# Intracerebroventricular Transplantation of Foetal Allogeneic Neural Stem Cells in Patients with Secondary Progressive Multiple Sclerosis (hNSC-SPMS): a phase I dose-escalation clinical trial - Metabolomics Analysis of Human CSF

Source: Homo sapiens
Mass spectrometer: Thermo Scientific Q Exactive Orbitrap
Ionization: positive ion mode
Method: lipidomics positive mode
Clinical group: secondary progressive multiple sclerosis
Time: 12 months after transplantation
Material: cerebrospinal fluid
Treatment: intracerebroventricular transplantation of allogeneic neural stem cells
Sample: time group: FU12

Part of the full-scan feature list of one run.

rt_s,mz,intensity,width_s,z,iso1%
197,380.073,2.2e4,17,-,-
197,217.075,2.1e4,18,-,-
199,540.535,9.9e4,8,-,-
199,260.154,7.6e4,51,-,-
199,199.039,3.8e4,52,-,-
199,175.985,2.6e4,52,-,-
199,348.099,2.5e4,34,-,-
200,204.090,5.8e4,55,-,-
201,579.535,1.0e5,7,-,-
201,614.572,7.2e4,7,-,-
201,235.122,5.6e4,50,-,-
201,244.061,4.0e4,48,-,-
201,266.120,3.0e4,46,-,-
201,180.045,1.9e4,14,-,-
203,568.566,6.2e4,7,-,-
203,237.138,6.0e4,52,-,-
203,205.086,4.1e4,123,-,-
203,279.184,3.9e4,52,-,-
203,601.487,3.9e4,34,-,-
203,219.127,3.4e4,44,-,-
203,261.131,2.4e4,69,-,-
203,238.061,2.3e4,40,-,-
203,633.192,2.0e4,9,-,-
204,263.092,5.1e4,46,-,-
204,656.582,5.0e4,5,-,-
204,179.048,2.9e4,56,-,-
204,197.022,2.7e4,52,-,-
204,169.035,2.1e4,9,-,-
204,496.340,2.1e4,31,-,-
204,154.123,1.9e4,13,-,-
204,399.347,1.8e4,10,-,-
204,282.123,1.7e4,13,-,-
205,642.603,8.7e4,7,-,-
205,607.566,6.3e4,7,-,-
205,161.014,2.7e4,46,-,-
206,647.459,1.1e5,7,1,45
206,738.591,3.8e4,18,1,56
206,239.101,2.2e4,16,-,-
208,1054.297,5.6e4,7,-,-
208,363.157,4.8e4,70,-,-
208,684.613,4.3e4,5,-,-
209,423.214,1.0e5,90,1,27
209,236.073,2.2e4,26,-,-
210,660.614,1.3e5,16,1,51
210,1129.317,8.0e4,7,1,91
210,1128.316,6.9e4,7,-,-
212,1202.335,6.0e4,9,1,107
212,366.976,3.8e4,63,-,-
212,1245.361,3.4e4,10,-,-
212,685.636,3.1e4,17,-,-
212,316.920,3.0e4,44,-,-
212,480.927,2.8e4,83,-,-
212,156.042,2.7e4,43,-,-
212,694.987,2.6e4,91,-,-
212,710.962,2.3e4,46,-,-
212,459.285,1.8e4,10,-,-
213,530.982,7.6e4,100,-,-
213,1278.354,5.8e4,5,-,-
213,442.228,4.7e4,70,-,-
214,727.682,7.6e4,18,1,64
216,381.167,1.6e5,74,-,-
216,489.225,1.0e5,63,1,32
216,674.630,4.7e4,16,1,57
216,699.650,2.7e4,13,-,-
216,547.225,2.2e4,83,-,-
216,239.076,2.2e4,21,-,-
216,176.023,1.9e4,10,-,-
216,182.022,1.7e4,10,-,-
217,441.225,1.7e5,73,-,-
217,483.272,7.8e4,82,-,-
217,433.005,6.7e4,73,-,-
217,768.707,5.6e4,7,-,-
217,515.008,5.5e4,72,-,-
217,203.063,2.8e4,44,-,-
217,297.243,2.0e4,70,-,-
217,249.254,1.9e4,12,-,-
218,464.953,6.0e4,61,-,-
218,782.723,5.1e4,8,-,-
218,964.739,4.1e4,7,-,-
218,471.214,4.0e4,59,-,-
218,612.985,3.6e4,104,-,-
218,559.494,2.8e4,68,-,-
218,493.408,2.1e4,52,-,-
218,230.175,2.0e4,26,-,-
218,503.108,1.8e4,13,-,-
220,769.674,1.4e5,16,1,62
220,796.738,1.1e5,5,1,49
220,810.754,8.4e4,7,-,-
220,804.711,6.7e4,14,1,65
220,822.754,3.9e4,10,-,-
220,279.232,1.8e4,46,-,-
221,284.972,1.8e5,98,-,-
221,382.171,4.1e4,50,-,-
221,531.272,2.6e4,50,-,-
221,302.305,2.2e4,65,-,-
221,286.302,1.8e4,27,-,-
221,174.113,1.5e4,9,-,-
221,186.113,1.4e4,21,-,-
222,824.770,1.1e5,7,1,58
222,850.785,4.7e4,7,-,-
222,876.800,4.6e4,8,-,-
222,902.817,4.5e4,7,-,-
222,184.170,4.3e4,99,-,-
222,452.395,1.8e4,40,-,-
223,268.998,1.9e5,111,-,-
223,546.956,5.9e4,96,-,-
223,968.770,5.7e4,7,1,67
223,852.800,4.9e4,9,-,-
223,218.943,3.8e4,59,-,-
223,628.959,3.1e4,55,-,-
223,382.949,2.5e4,46,-,-
223,311.314,2.1e4,72,-,-
223,300.079,1.8e4,8,-,-
223,768.410,1.7e4,33,-,-
223,594.159,1.6e4,7,-,-
225,448.979,8.7e4,63,-,-
225,202.969,6.5e4,57,-,-
225,973.901,5.5e4,16,1,46
225,562.929,3.3e4,96,-,-
225,136.940,3.2e4,77,-,-
225,880.832,2.8e4,9,-,-
225,351.001,2.5e4,43,-,-
225,644.932,2.1e4,25,-,-
225,374.233,1.6e4,10,-,-
226,168.037,1.6e4,18,-,-
227,937.861,1.0e5,17,1,77
227,300.946,8.1e4,55,-,-
227,415.152,2.9e4,77,-,-
227,575.105,1.6e4,16,-,-
227,154.123,1.6e4,47,-,-
227,430.244,1.5e4,10,-,-
229,972.899,7.8e4,14,-,-
229,167.107,1.4e4,16,-,-
229,226.144,1.4e4,22,-,-
229,256.046,1.3e4,17,-,-
229,136.735,1.1e4,14,-,-
230,433.331,1.5e4,17,-,-
231,1116.996,2.6e4,10,1,95
231,227.083,2.5e4,70,-,-
231,523.188,1.7e4,25,-,-
231,214.144,1.5e4,9,-,-
231,285.976,1.3e4,9,-,-
233,479.320,1.9e5,85,-,-
233,574.316,6.8e4,80,-,-
233,252.167,5.2e4,85,-,-
233,316.321,4.4e4,46,-,-
233,142.123,2.3e4,68,-,-
233,174.149,2.1e4,42,-,-
233,1131.011,1.7e4,5,-,-
233,432.237,1.7e4,8,-,-
233,297.290,1.6e4,30,-,-
233,300.167,1.5e4,14,-,-
234,202.180,3.5e4,44,-,-
234,387.180,2.2e4,77,-,-
234,379.130,2.0e4,33,-,-
234,344.352,2.0e4,34,-,-
234,679.367,1.7e4,34,-,-
234,188.128,1.7e4,13,-,-
234,439.188,1.6e4,23,-,-
234,431.068,1.5e4,18,-,-
234,136.084,1.4e4,22,-,-
234,136.112,1.3e4,13,-,-
235,161.096,3.4e4,95,-,-
235,209.154,1.2e4,10,-,-
236,493.259,3.1e4,76,-,-
236,199.144,1.6e4,26,-,-
236,379.202,1.5e4,14,-,-
238,431.243,1.2e5,86,-,-
238,310.310,8.9e4,93,-,-
238,322.318,1.5e4,10,-,-
238,413.192,1.5e4,17,-,-
238,372.319,1.4e4,16,-,-
238,225.209,1.4e4,10,-,-
238,206.175,1.2e4,9,-,-
239,420.246,1.1e5,83,-,-
239,1285.184,1.7e4,8,1,86
239,447.100,1.7e4,22,-,-
239,437.227,1.6e4,10,-,-
239,239.101,1.2e4,8,-,-
240,486.276,5.5e4,80,-,-
240,144.138,2.0e4,25,-,-
240,457.199,1.8e4,27,-,-
240,219.065,1.6e4,7,-,-
240,300.079,1.3e4,5,-,-
242,378.199,8.8e4,89,-,-
242,412.188,4.9e4,73,-,-
242,399.347,1.8e4,46,-,-
242,706.209,1.6e4,16,-,-
242,374.233,1.6e4,5,-,-
242,245.186,1.5e4,16,-,-
243,702.400,3.8e4,83,-,-
243,414.185,1.8e4,33,-,-
243,671.243,1.4e4,18,-,-
243,135.084,1.3e4,13,-,-
244,189.091,1.6e4,22,-,-
244,391.092,1.3e4,7,-,-
246,720.410,3.9e4,83,-,-
246,312.326,3.1e4,87,-,-
246,421.250,1.8e4,48,-,-
246,223.144,1.5e4,20,-,-
250,394.180,4.8e4,90,-,-
250,413.232,3.7e4,93,-,-
250,340.358,2.0e4,43,-,-
250,343.295,1.6e4,26,-,-
250,703.407,1.5e4,14,-,-
250,540.447,1.4e4,10,-,-
250,208.133,1.3e4,18,-,-
251,433.331,1.5e4,14,-,-
252,210.121,2.4e5,86,-,-
252,461.290,1.3e5,87,-,-
252,448.269,1.1e5,85,1,26
252,258.270,1.9e4,40,-,-
252,479.285,1.5e4,35,-,-
252,432.237,1.3e4,12,-,-
253,496.421,2.4e4,64,-,-
253,762.457,2.3e4,64,-,-
253,240.232,1.7e4,8,-,-
253,344.104,1.5e4,13,-,-
255,401.232,3.0e4,90,-,-
255,221.098,2.2e4,48,-,-
255,198.149,1.8e4,34,-,-
255,424.363,1.8e4,66,-,-
255,396.175,1.8e4,33,-,-
255,503.108,1.5e4,8,-,-
256,478.281,6.6e4,80,-,-
256,201.072,3.0e4,77,-,-
256,417.130,2.0e4,30,-,-
256,401.159,1.4e4,22,-,-
257,243.119,5.5e4,52,-,-
257,340.348,4.8e4,90,-,-
257,205.004,4.2e4,82,-,-
257,432.247,3.0e4,73,-,-
257,259.097,2.4e4,95,-,-
257,342.337,2.0e4,52,-,-
257,401.196,1.5e4,5,-,-
257,188.128,1.5e4,14,-,-
259,202.068,1.7e4,18,-,-
259,346.101,1.7e4,16,-,-
260,135.080,1.3e5,90,-,-
260,477.189,4.2e4,56,1,40
260,156.138,2.0e4,68,-,-
261,203.093,3.9e4,40,-,-
261,490.316,3.5e4,78,-,-
261,131.163,1.6e4,18,-,-
263,397.142,2.8e4,77,-,-
263,218.010,2.6e4,52,-,-
263,549.235,2.4e4,33,-,-
263,512.416,2.1e4,98,-,-
263,351.001,2.0e4,26,-,-
263,237.041,2.0e4,34,-,-
263,360.044,1.8e4,18,-,-
264,262.150,2.6e5,53,1,16
264,348.099,1.7e4,21,-,-
265,441.176,5.7e4,49,-,-
265,265.143,2.9e4,117,-,-
265,284.186,2.2e4,65,-,-
265,382.950,1.9e4,14,-,-
266,220.103,5.9e4,59,-,-
266,501.233,4.4e4,46,-,-
266,457.199,2.1e4,23,-,-
266,540.447,1.6e4,12,-,-
268,467.243,3.2e4,76,-,-
268,525.189,2.6e4,70,-,-
268,552.208,2.2e4,55,-,-
268,417.131,2.1e4,23,-,-
268,237.064,1.6e4,21,-,-
268,590.426,1.5e4,26,-,-
269,643.346,3.4e4,81,-,-
269,212.037,3.2e4,43,-,-
269,238.105,2.4e4,48,-,-
270,251.164,2.9e5,95,-,-
270,290.082,1.0e5,66,-,-
270,378.218,7.3e4,85,-,-
270,274.274,7.1e4,108,-,-
270,271.051,6.3e4,65,-,-
270,226.180,4.8e4,96,-,-
270,173.096,4.7e4,83,-,-
270,257.168,3.3e4,133,-,-
270,473.290,2.6e4,80,-,-
270,794.447,1.9e4,65,-,-
270,479.285,1.7e4,16,-,-
270,279.232,1.5e4,8,-,-
270,479.142,1.4e4,10,-,-
272,462.294,4.0e4,85,-,-
272,502.236,3.8e4,86,-,-
272,288.066,2.3e4,56,-,-
272,721.414,2.1e4,64,-,-
272,442.178,2.0e4,40,-,-
272,221.135,1.9e4,33,-,-
272,223.144,1.7e4,20,-,-
272,394.346,1.7e4,13,-,-
272,206.062,1.6e4,13,-,-
272,399.347,1.6e4,17,-,-
273,247.051,2.4e5,74,-,-
273,130.159,1.5e5,102,-,-
273,141.139,1.1e5,87,-,-
273,167.154,9.2e4,156,-,-
273,396.229,8.9e4,86,-,-
273,383.222,3.1e4,78,-,-
273,248.035,2.8e4,73,-,-
273,520.185,2.2e4,55,-,-
273,265.124,2.1e4,51,-,-
273,203.063,2.0e4,46,-,-
273,300.167,1.7e4,12,-,-
274,169.170,2.7e5,87,-,-
274,526.317,2.3e5,85,1,36
274,504.208,4.8e4,66,-,-
274,437.139,4.7e4,52,-,-
274,220.139,2.4e4,51,-,-
274,241.173,2.2e4,59,-,-
274,227.040,1.9e4,7,-,-
274,556.442,1.8e4,46,-,-
274,452.395,1.7e4,8,-,-
274,367.376,1.6e4,20,-,-
276,418.222,1.9e5,90,-,-
276,225.196,6.0e4,106,-,-
276,480.323,3.9e4,89,-,-
276,450.249,3.1e4,77,-,-
276,734.389,2.8e4,66,-,-
276,468.390,2.7e4,126,-,-
276,570.458,2.5e4,91,-,-
276,460.128,2.4e4,80,-,-
276,613.164,2.0e4,14,-,-
276,464.373,1.6e4,9,-,-
276,430.244,1.6e4,13,-,-
276,768.411,1.6e4,23,-,-
276,372.319,1.4e4,9,-,-
277,436.234,1.6e5,83,1,26
277,341.175,8.3e4,87,1,27
277,299.164,6.7e4,83,-,-
277,660.353,6.3e4,81,1,50
277,436.145,3.3e4,55,-,-
277,575.320,2.8e4,72,-,-
277,444.150,2.5e4,66,-,-
277,205.067,2.3e4,48,-,-
277,498.249,2.0e4,25,-,-
278,231.068,1.8e4,20,-,-
279,642.342,6.7e4,83,-,-
279,313.143,3.0e4,130,-,-
279,198.185,2.2e4,73,-,-
281,228.020,6.0e4,74,-,-
281,193.007,5.0e4,34,-,-
281,419.226,4.5e4,86,-,-
281,204.020,4.5e4,77,-,-
281,170.154,4.5e4,98,-,-
281,538.317,3.3e4,81,-,-
281,248.050,2.4e4,48,-,-
281,316.920,2.4e4,25,-,-
281,220.170,2.1e4,66,-,-
281,188.128,1.9e4,14,-,-
281,382.949,1.7e4,9,-,-
282,462.161,9.9e4,56,1,36
282,192.110,6.6e4,83,-,-
282,430.259,4.4e4,94,-,-
282,170.173,3.5e4,87,-,-
283,435.142,9.9e4,52,-,-
283,678.364,4.5e4,90,-,-
283,290.269,4.0e4,120,-,-
283,451.120,3.3e4,43,-,-
283,549.235,1.6e4,7,-,-
285,459.186,1.5e5,46,1,34
285,478.138,6.2e4,39,-,-
285,209.201,5.3e4,148,-,-
285,278.128,4.2e4,48,-,-
285,550.629,3.3e4,40,-,-
286,218.107,2.0e5,8,-,-
286,177.044,1.8e5,7,-,-
286,260.154,1.7e5,7,-,-
286,237.137,1.6e5,8,-,-
286,218.070,1.5e5,36,-,-
286,235.122,1.5e5,8,-,-
286,140.002,1.4e5,7,-,-
286,342.071,1.3e5,5,-,-
286,175.064,1.2e5,7,-,-
286,301.045,1.2e5,5,-,-
286,146.154,1.1e5,55,-,-
286,217.111,1.1e5,7,-,-
286,177.080,1.0e5,7,-,-
286,277.169,9.9e4,7,-,-
286,279.184,9.5e4,8,-,-
286,249.254,9.5e4,18,-,-
286,279.112,8.8e4,7,-,-
286,319.055,7.8e4,5,-,-
286,475.164,7.7e4,33,-,-
286,303.078,7.4e4,5,-,-
286,247.114,7.3e4,35,-,-
286,237.101,7.0e4,12,-,-
286,258.138,6.7e4,7,-,-
286,380.073,6.2e4,5,-,-
286,241.123,6.1e4,8,-,-
286,199.076,5.4e4,8,-,-
286,256.184,5.3e4,21,-,-
286,199.039,5.2e4,38,-,-
286,201.108,5.2e4,5,-,-
286,198.080,4.9e4,5,-,-
286,236.073,4.7e4,5,-,-
286,266.145,4.2e4,36,-,-
286,496.340,4.2e4,7,-,-
286,282.122,3.7e4,12,-,-
286,222.065,3.3e4,8,-,-
